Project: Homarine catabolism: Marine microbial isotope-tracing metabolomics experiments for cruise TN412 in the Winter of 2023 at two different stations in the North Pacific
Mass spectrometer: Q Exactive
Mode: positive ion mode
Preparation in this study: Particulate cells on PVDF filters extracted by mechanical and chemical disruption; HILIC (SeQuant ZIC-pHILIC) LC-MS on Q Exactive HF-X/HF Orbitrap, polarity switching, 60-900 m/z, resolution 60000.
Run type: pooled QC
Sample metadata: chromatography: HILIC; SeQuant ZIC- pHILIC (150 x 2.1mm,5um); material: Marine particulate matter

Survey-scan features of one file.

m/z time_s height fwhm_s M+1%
376.197 118 9.0e4 13 -
304.248 118 6.8e4 23 -
248.186 118 5.6e4 10 -
185.117 118 4.9e4 12 -
194.989 118 4.2e4 6 -
284.295 118 3.8e4 17 -
143.107 118 3.7e4 15 -
708.511 118 3.5e4 17 -
358.201 118 3.0e4 9 -
125.096 118 2.8e4 16 -
180.102 119 1.2e5 10 -
348.165 119 4.1e4 14 -
440.213 119 3.3e4 6 -
223.097 119 3.1e4 20 -
266.173 120 7.4e4 9 -
112.200 120 3.9e4 103 -
300.181 120 3.9e4 15 -
195.088 120 2.2e4 7 -
246.206 121 2.1e5 15 14
180.175 121 1.1e5 7 -
284.207 121 1.0e5 9 -
252.991 121 5.9e4 6 -
112.175 121 4.1e4 9 -
181.159 121 4.0e4 6 -
260.186 121 3.3e4 8 -
167.154 121 2.9e4 6 -
394.259 121 2.7e4 4 -
234.207 121 2.5e4 8 -
167.107 122 6.7e4 17 -
208.170 122 6.1e4 10 -
378.213 122 3.3e4 14 -
227.164 122 2.8e4 5 -
209.154 122 2.6e4 10 -
174.149 123 4.5e4 13 -
470.370 123 2.9e4 6 -
117.102 124 6.2e4 13 -
117.091 125 1.1e5 6 -
157.084 125 9.8e4 7 -
334.186 125 7.7e4 10 -
262.165 125 3.9e4 18 -
372.275 125 3.3e4 8 -
207.105 125 3.2e4 5 -
213.123 125 2.6e4 6 -
453.344 125 1.5e5 20 31
183.102 125 3.5e4 8 -
215.088 125 3.4e4 39 -
89.072 125 3.2e4 17 -
321.154 125 2.8e4 7 -
366.176 126 4.1e4 6 -
142.123 126 4.1e4 17 -
189.094 126 4.0e4 5 -
185.092 126 3.7e4 8 -
310.061 126 2.6e4 9 -
187.133 126 2.5e4 6 -
107.071 127 7.6e4 7 -
151.087 127 6.8e4 6 -
176.128 127 6.3e4 7 -
105.045 127 4.8e4 32 -
442.229 127 4.6e4 10 -
279.159 127 4.3e4 25 -
213.094 127 4.0e4 28 -
227.277 127 3.8e4 7 -
155.118 127 3.0e4 10 -
105.074 127 2.4e4 16 -
340.259 128 2.1e5 15 18
151.097 128 2.1e5 7 -
130.086 128 2.1e5 7 -
266.160 128 1.4e5 9 -
174.113 128 1.3e5 7 -
97.077 128 1.3e5 8 -
112.421 128 5.6e4 18 -
344.207 128 5.1e4 17 -
338.056 128 4.7e4 12 -
526.884 128 3.1e4 12 -
124.076 129 8.0e4 12 -
126.092 129 5.4e4 46 -
166.098 129 4.6e4 44 -
364.197 129 3.5e4 18 -
394.208 129 3.3e4 8 -
138.091 130 1.8e5 9 -
231.170 130 9.8e4 12 -
282.155 130 7.5e4 9 -
310.186 130 6.7e4 11 -
93.045 130 3.6e4 6 -
80.050 131 1.2e5 165 -
313.176 131 8.8e4 13 -
283.139 131 6.3e4 9 -
112.062 131 4.1e4 9 -
408.223 131 3.9e4 5 -
112.025 131 3.5e4 53 -
117.066 131 3.3e4 27 -
290.160 131 3.1e4 16 -
230.175 132 1.8e5 7 16
70.066 132 1.3e5 64 -
394.171 132 7.1e4 10 -
300.165 132 6.7e4 8 -
129.103 132 6.2e4 7 -
181.026 132 4.5e4 5 -
212.074 132 4.2e4 7 -
385.317 132 3.8e4 12 -
234.186 132 2.8e4 23 -
275.233 133 1.3e5 7 -
422.202 133 1.0e5 12 -
328.197 133 5.9e4 12 -
566.428 133 5.7e4 26 -
177.055 133 3.5e4 6 -
307.116 134 1.5e5 10 -
351.217 134 7.3e4 9 -
285.133 134 6.6e4 11 -
306.264 134 5.3e4 8 -
392.243 134 5.2e4 11 -
184.170 134 4.0e4 9 -
153.139 134 3.9e4 119 -
153.091 134 3.1e4 24 -
396.275 135 2.0e5 10 26
384.223 135 4.9e4 7 -
306.191 135 4.6e4 8 -
368.244 135 4.1e4 9 -
183.102 135 4.0e4 8 -
384.359 135 3.6e4 37 -
239.149 135 3.4e4 4 -
298.140 135 2.9e4 6 -
474.202 135 2.4e4 5 -
115.076 135 2.4e4 9 -
324.166 136 8.1e4 6 -
407.312 136 4.8e4 5 -
329.280 136 4.6e4 72 -
386.202 136 4.6e4 6 -
116.017 136 4.5e4 8 -
165.076 136 3.5e4 7 -
350.181 136 2.8e4 6 -
245.150 136 2.7e4 27 -
187.144 136 2.7e4 7 -
342.212 136 2.7e4 6 -
289.128 136 2.0e5 6 -
103.087 136 6.6e4 5 -
228.171 136 5.8e4 7 -
203.178 136 5.6e4 11 -
217.155 136 4.4e4 5 -
222.134 136 4.0e4 4 -
145.097 136 3.0e4 6 -
304.176 136 3.0e4 8 -
339.184 136 2.7e4 6 -
130.086 137 1.9e5 4 -
216.160 137 1.9e5 4 -
132.102 137 1.8e5 5 -
264.144 137 9.9e4 3 -
342.176 137 9.3e4 4 -
288.144 137 8.6e4 5 -
144.102 137 8.3e4 7 -
204.187 137 7.9e4 8 -
362.254 137 6.6e4 6 -
170.154 137 6.3e4 4 -
302.160 137 5.9e4 5 -
127.087 137 5.8e4 5 -
137.071 137 5.7e4 6 -
229.155 137 5.6e4 4 -
227.139 137 5.6e4 6 -
169.086 137 5.6e4 5 -
123.081 137 5.5e4 5 -
258.170 137 5.3e4 6 -
162.113 137 5.0e4 6 -
246.170 137 4.9e4 10 -
274.165 137 4.7e4 16 -
156.102 137 4.7e4 26 -
244.155 137 4.6e4 6 -
322.186 137 4.6e4 6 -
211.144 137 4.2e4 4 -
231.087 137 4.1e4 5 -
105.070 137 4.0e4 13 -
290.196 137 4.0e4 6 -
181.123 137 3.8e4 6 -
101.060 137 3.6e4 17 -
210.113 137 3.5e4 6 -
155.107 137 3.4e4 13 -
173.129 137 3.4e4 4 -
165.091 137 3.4e4 6 -
316.176 137 3.4e4 13 -
272.171 137 3.3e4 4 -
339.165 137 3.3e4 6 -
272.150 137 3.3e4 7 -
203.092 137 3.1e4 6 -
119.086 137 3.0e4 7 -
111.081 137 2.5e4 10 -
433.259 138 1.7e5 6 -
312.166 138 1.7e5 4 -
450.285 138 1.3e5 6 44
245.139 138 1.0e5 4 -
178.086 138 9.2e4 6 -
308.207 138 8.9e4 4 -
358.208 138 8.8e4 3 -
165.114 138 8.2e4 7 -
426.197 138 8.2e4 3 -
211.097 138 8.1e4 4 -
261.121 138 7.7e4 6 -
225.134 138 7.6e4 6 -
222.124 138 7.3e4 5 -
204.123 138 7.3e4 6 -
455.241 138 6.6e4 5 -
326.181 138 6.2e4 4 -
167.107 138 6.1e4 7 -
264.181 138 5.3e4 5 -
116.071 138 5.1e4 14 -
190.073 138 4.9e4 5 -
295.139 138 4.9e4 4 -
188.128 138 4.8e4 6 -
315.301 138 4.6e4 17 -
105.045 138 4.4e4 17 -
256.166 138 4.2e4 8 -
157.097 138 4.2e4 6 -
248.164 138 4.1e4 5 -
260.150 138 4.0e4 9 -
84.081 138 4.0e4 20 -
186.113 138 3.9e4 12 -
306.181 138 3.9e4 4 -
230.140 138 3.7e4 51 -
211.108 138 3.7e4 8 -
246.134 138 3.5e4 11 -
129.957 138 3.1e4 17 -
156.138 138 3.0e4 7 -
410.254 138 2.6e4 9 -
174.113 139 1.6e5 7 -
298.150 139 1.4e5 5 -
192.123 139 1.3e5 6 -
112.087 139 8.7e4 43 -
281.124 139 6.9e4 3 -
184.133 139 5.8e4 5 -
101.071 139 4.9e4 14 -
166.087 139 4.7e4 4 -
138.066 139 4.0e4 12 -
160.097 139 3.9e4 53 -
154.086 139 3.8e4 16 -
202.144 139 3.6e4 5 -
141.091 139 3.5e4 6 -
233.112 139 3.0e4 6 -
172.097 139 2.7e4 29 -
141.102 139 2.6e4 7 -
139.112 139 2.2e4 6 -
222.113 139 2.2e4 8 -
142.086 140 1.1e5 12 -
60.065 140 4.7e4 34 -
199.097 140 3.3e4 6 -
155.070 141 1.1e5 8 -
139.988 141 2.9e4 7 -
139.050 141 2.9e4 5 -
257.100 142 1.5e5 7 -
99.056 142 1.1e5 113 -
111.044 142 8.2e4 9 -
402.212 142 5.5e4 8 -
139.018 142 4.7e4 32 -
380.875 142 4.0e4 31 -
109.076 142 3.4e4 29 -
164.136 142 2.6e4 7 -
136.062 142 2.5e4 16 -
91.051 142 2.5e4 17 -
163.076 142 2.3e4 21 -
244.191 142 2.3e4 12 -
207.018 142 2.3e4 10 -
125.071 143 1.6e5 16 -
225.208 143 1.4e5 34 -
141.114 143 5.6e4 17 -
228.123 143 5.2e4 17 -
314.181 143 3.6e4 14 -
250.051 143 3.3e4 54 -
110.072 143 2.9e4 21 -
97.992 144 4.3e4 15 -
85.077 144 3.8e4 40 -
152.047 144 3.7e4 95 -
402.016 144 3.1e4 8 -
112.062 144 2.9e4 10 -
252.025 145 4.5e4 32 -
75.056 146 1.2e5 203 -
318.900 146 4.0e4 74 -
296.918 146 3.9e4 42 -
107.967 146 2.8e4 38 -
402.882 146 2.5e4 18 -
380.901 146 2.5e4 13 -
62.061 147 7.6e4 35 -
319.895 147 3.3e4 39 -
256.176 147 2.2e4 15 -
112.421 148 3.4e4 13 -
95.019 148 2.7e4 10 -
112.051 148 2.5e4 32 -
233.112 148 2.4e4 16 -
199.181 148 3.4e4 37 -
213.094 148 3.2e4 13 -
362.023 149 6.1e4 17 -
158.154 149 3.2e4 17 -
708.512 149 2.7e4 10 -
266.007 149 2.7e4 38 -
239.148 149 2.6e4 8 -
365.208 149 2.4e4 10 -
268.147 150 3.5e4 20 -
118.123 150 2.4e4 25 -
88.113 151 7.0e4 85 -
104.037 151 2.3e4 20 -
73.077 152 3.3e4 49 -
249.133 153 1.1e5 20 -
210.134 153 2.7e4 11 -
171.138 153 2.3e4 8 -
446.847 153 2.3e4 11 -
142.123 154 2.4e4 10 -
399.109 155 3.1e4 44 -
72.045 155 2.9e4 23 -
352.072 155 2.8e4 41 -
273.127 155 2.3e4 8 -
79.022 156 6.4e4 14 -
177.055 156 3.3e4 73 -
149.014 156 2.7e4 15 -
312.202 157 7.3e4 15 -
99.045 157 6.6e4 22 -
105.045 157 3.9e4 18 -
223.097 157 3.1e4 65 -
87.056 157 2.9e4 25 -
215.077 157 2.8e4 8 -
244.191 157 2.5e4 10 -
89.072 158 1.0e5 18 -
114.128 158 4.6e4 52 -
320.171 158 3.0e4 7 -
313.144 158 2.8e4 29 -
186.124 158 2.6e4 12 -
484.899 158 2.5e4 26 -
402.016 158 2.4e4 17 -
113.071 158 2.4e4 20 -
93.045 159 3.4e4 9 -
172.153 159 2.4e4 11 -
95.019 159 2.2e4 14 -
215.088 160 3.0e4 16 -
279.159 160 2.5e4 24 -
216.095 160 2.3e4 21 -
175.097 161 4.6e4 30 -
460.270 161 2.8e4 19 -
380.901 161 2.8e4 11 -
256.176 161 2.5e4 10 -
424.263 162 2.3e4 5 -
112.421 163 4.1e4 7 -
239.149 164 3.8e4 14 -
270.038 164 3.6e4 46 -
112.062 164 2.9e4 28 -
99.056 166 1.0e5 51 -
292.176 167 2.7e4 14 -
100.040 167 2.4e4 15 -
159.113 168 4.1e4 26 -
260.113 169 1.2e5 38 -
239.149 169 2.9e4 9 -
429.279 170 2.9e4 30 -
144.102 170 2.7e4 5 -
112.421 171 4.7e4 10 -
158.081 171 2.7e4 11 -
77.039 171 2.6e4 39 -
243.207 171 2.3e4 10 -
158.154 172 2.6e4 19 -
99.092 172 2.5e4 19 -
96.081 173 9.3e4 11 -
343.296 173 4.0e4 47 -
97.040 174 1.5e5 13 -
357.968 174 6.3e4 16 -
384.978 174 3.4e4 26 -
359.965 174 3.0e4 14 -
114.113 174 2.4e4 17 -
172.153 174 2.4e4 17 -
253.924 174 2.3e4 8 -
91.055 175 2.0e5 30 -
355.935 175 1.9e5 46 -
103.956 175 3.3e4 11 -
400.992 175 3.3e4 17 -
411.989 175 2.6e4 16 -
62.061 176 7.0e4 31 -
520.355 176 4.4e4 49 -
339.921 176 3.5e4 10 -
484.899 176 2.9e4 10 -
235.913 177 7.8e4 12 -
398.994 177 7.4e4 28 -
239.149 177 3.1e4 6 -
233.915 178 7.8e4 12 -
149.014 178 5.7e4 17 -
384.359 178 3.3e4 34 -
233.112 179 2.7e4 15 -
106.053 179 2.4e4 4 -
124.076 179 2.3e4 6 -
300.202 179 2.3e4 6 -
112.421 180 4.5e4 6 -
95.019 180 2.5e4 26 -
109.076 181 3.6e4 35 -
114.128 181 3.4e4 51 -
402.016 181 2.5e4 12 -
93.045 181 2.3e4 19 -
164.136 182 3.4e4 30 -
112.051 182 3.0e4 6 -
239.149 182 2.6e4 6 -
69.045 183 1.0e5 14 -
313.143 183 2.2e4 15 -
112.076 184 6.8e4 9 -
181.107 184 6.7e4 28 -
226.165 184 3.4e4 21 -
151.012 184 3.2e4 15 -
279.159 184 2.8e4 10 -
108.081 185 2.7e4 8 -
104.037 185 2.5e4 19 -
243.183 185 2.2e4 6 -
